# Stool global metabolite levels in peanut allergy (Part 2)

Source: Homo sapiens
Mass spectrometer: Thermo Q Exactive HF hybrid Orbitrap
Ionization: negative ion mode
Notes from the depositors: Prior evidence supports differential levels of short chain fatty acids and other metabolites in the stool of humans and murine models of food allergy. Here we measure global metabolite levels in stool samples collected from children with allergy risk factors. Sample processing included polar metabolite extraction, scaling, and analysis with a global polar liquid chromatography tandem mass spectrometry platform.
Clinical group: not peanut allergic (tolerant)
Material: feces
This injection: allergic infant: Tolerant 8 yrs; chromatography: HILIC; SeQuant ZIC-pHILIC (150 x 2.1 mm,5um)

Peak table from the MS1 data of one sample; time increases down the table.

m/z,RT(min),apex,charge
161.0814,7.33,1.2e5,-
276.7814,7.33,9.9e4,-
165.0222,7.33,7.9e4,-
71.0127,7.33,7.6e4,-
107.0494,7.33,7.4e4,-
145.0791,7.33,5.1e4,-
189.0767,7.33,4.9e4,-
193.0171,7.33,4.5e4,-
258.0986,7.33,4.4e4,-
143.0707,7.33,4.1e4,-
152.0112,7.35,1.8e5,-
242.0666,7.35,7.9e4,-
457.1925,7.35,5.2e4,1
138.5514,7.35,4.6e4,-
143.0342,7.35,4.5e4,-
115.0393,7.35,4.1e4,-
379.1608,7.35,3.7e4,-
117.0550,7.37,7.0e4,-
149.0814,7.37,5.6e4,-
416.1776,7.37,5.5e4,2
89.0387,7.37,3.8e4,-
182.0939,7.37,3.8e4,-
174.0767,7.40,1.1e5,-
141.0187,7.42,3.7e4,-
90.9702,7.44,1.8e5,-
142.4108,7.44,5.4e4,-
172.0069,7.44,5.3e4,-
115.0391,7.44,3.5e4,-
116.0342,7.44,3.5e4,-
278.1111,7.46,3.7e4,-
160.0434,7.50,5.5e4,-
134.0654,7.53,3.8e4,-
177.0222,7.55,8.2e4,-
160.0432,7.55,6.1e4,-
130.1129,7.55,4.4e4,-
73.0395,7.55,4.1e4,-
90.0268,7.55,3.8e4,-
102.0631,7.55,3.6e4,-
244.0322,7.58,2.1e5,-
146.9653,7.58,1.2e5,-
151.0395,7.58,9.3e4,-
247.0571,7.58,9.1e4,-
411.2389,7.58,7.7e4,-
259.1186,7.58,5.9e4,-
326.0728,7.58,4.1e4,-
94.0288,7.58,4.0e4,-
184.0611,7.60,1.6e5,-
121.0286,7.60,1.3e5,-
205.1152,7.60,1.2e5,2
136.4074,7.60,9.7e4,3
239.1285,7.60,7.0e4,-
143.0342,7.60,6.4e4,-
261.0840,7.60,5.5e4,-
368.0829,7.60,5.4e4,-
297.1342,7.60,5.1e4,-
259.1551,7.60,4.6e4,-
150.0554,7.60,3.7e4,-
515.2984,7.60,3.5e4,-
355.0993,7.63,1.7e5,-
204.0873,7.63,1.2e5,-
247.0682,7.63,1.0e5,-
149.0602,7.63,9.5e4,-
213.1129,7.63,8.1e4,-
213.0764,7.63,6.8e4,-
308.1344,7.63,5.9e4,-
130.0594,7.63,5.7e4,-
155.0010,7.63,4.9e4,-
80.0107,7.63,4.8e4,-
73.0170,7.63,4.7e4,-
244.1300,7.63,4.5e4,-
87.0292,7.63,4.4e4,-
298.0778,7.63,4.1e4,-
91.0537,7.63,4.1e4,-
176.0712,7.63,3.9e4,-
140.0821,7.65,1.1e5,-
198.0880,7.65,1.1e5,-
122.5666,7.65,7.5e4,-
474.1479,7.65,6.6e4,-
114.9354,7.65,6.0e4,-
151.0826,7.65,5.5e4,-
388.0895,7.65,5.2e4,-
220.0824,7.65,4.4e4,-
248.1139,7.65,4.3e4,-
305.1606,7.65,4.3e4,-
257.1396,7.65,3.7e4,-
87.0585,7.65,3.7e4,-
157.0612,7.68,1.5e5,-
244.0825,7.68,1.2e5,-
287.1498,7.68,1.1e5,-
127.0393,7.68,1.1e5,-
227.1286,7.68,9.9e4,-
262.1494,7.68,9.0e4,-
213.0877,7.68,8.8e4,-
116.0344,7.68,8.5e4,-
192.0871,7.68,8.1e4,-
209.0483,7.68,7.9e4,-
277.0562,7.68,7.7e4,-
88.0473,7.68,7.4e4,-
113.0234,7.68,6.9e4,-
205.0347,7.68,6.9e4,-
198.0768,7.68,6.9e4,-
124.0395,7.68,6.8e4,-
192.1074,7.68,6.6e4,-
155.0343,7.68,6.1e4,-
135.0444,7.68,6.1e4,-
262.0355,7.68,5.6e4,-
167.0342,7.68,5.5e4,-
291.1084,7.68,5.4e4,-
385.2231,7.68,4.8e4,-
157.1228,7.71,2.2e5,-
305.0877,7.71,2.1e5,-
233.0664,7.71,1.7e5,-
121.0286,7.71,1.6e5,-
303.1560,7.71,1.5e5,-
287.0773,7.71,1.4e5,-
157.0499,7.71,1.3e5,-
241.1078,7.71,1.3e5,-
273.0981,7.71,1.2e5,-
247.0818,7.71,1.1e5,-
215.0922,7.71,1.1e5,-
143.0704,7.71,1.1e5,-
174.0402,7.71,9.6e4,-
295.0823,7.71,9.3e4,-
303.1082,7.71,8.9e4,-
269.1394,7.71,8.6e4,-
230.1143,7.71,8.1e4,-
196.0722,7.71,7.8e4,-
95.9791,7.71,7.5e4,-
194.0453,7.71,7.4e4,-
142.0865,7.71,7.2e4,-
288.0485,7.71,7.1e4,-
279.1084,7.71,7.0e4,-
269.1029,7.71,7.0e4,-
283.0856,7.71,6.9e4,-
269.1224,7.71,6.8e4,-
217.0824,7.71,4.9e4,-
146.0237,7.71,4.0e4,-
147.0654,7.73,2.5e5,-
265.0926,7.73,1.9e5,-
277.0498,7.73,1.8e5,-
245.0662,7.73,1.6e5,-
199.0608,7.73,1.5e5,-
220.1783,7.73,1.4e5,-
263.0769,7.73,1.4e5,-
237.0979,7.73,1.3e5,-
115.0755,7.73,1.3e5,-
165.0496,7.73,1.3e5,-
283.2641,7.73,1.2e5,-
271.0823,7.73,1.2e5,-
134.0483,7.73,1.2e5,-
218.1030,7.73,1.2e5,-
361.1411,7.73,1.0e5,-
453.2489,7.73,9.6e4,-
479.1311,7.73,9.5e4,-
103.0386,7.73,9.4e4,-
211.1150,7.73,8.9e4,-
190.0714,7.73,8.9e4,-
186.0768,7.73,8.7e4,-
96.2292,7.73,4.6e4,-
129.0912,7.73,4.6e4,-
335.0884,7.76,2.3e5,-
257.0664,7.76,2.2e5,-
392.0988,7.76,1.8e5,-
135.0301,7.76,1.7e5,-
309.1011,7.76,1.7e5,-
297.1090,7.76,1.6e5,-
257.0778,7.76,1.5e5,-
289.0926,7.76,1.5e5,-
217.0711,7.76,1.5e5,-
275.0771,7.76,1.4e5,-
274.0931,7.76,1.3e5,-
115.0390,7.76,1.2e5,-
232.0826,7.76,1.2e5,-
226.1207,7.76,1.2e5,-
391.1032,7.76,1.2e5,-
227.0466,7.76,1.1e5,-
437.1194,7.76,1.0e5,-
176.0345,7.76,1.0e5,-
96.2271,7.76,8.8e4,-
77.9458,7.76,8.7e4,-
263.0410,7.76,5.8e4,-
86.3670,7.76,5.5e4,-
283.0932,7.76,5.4e4,-
86.3647,7.76,5.3e4,-
313.1657,7.76,5.2e4,-
217.0349,7.76,5.1e4,-
77.8207,7.76,5.1e4,-
196.0614,7.76,4.1e4,-
159.0702,7.76,3.7e4,-
116.9337,7.76,3.7e4,-
174.9854,7.76,3.7e4,-
144.0658,7.76,3.7e4,-
103.9980,7.76,3.6e4,-
188.0351,7.79,2.3e5,-
270.0981,7.79,2.2e5,-
159.0651,7.79,2.0e5,-
474.1264,7.79,2.0e5,-
207.1015,7.79,1.9e5,-
255.2328,7.79,1.8e5,-
103.0391,7.79,1.6e5,-
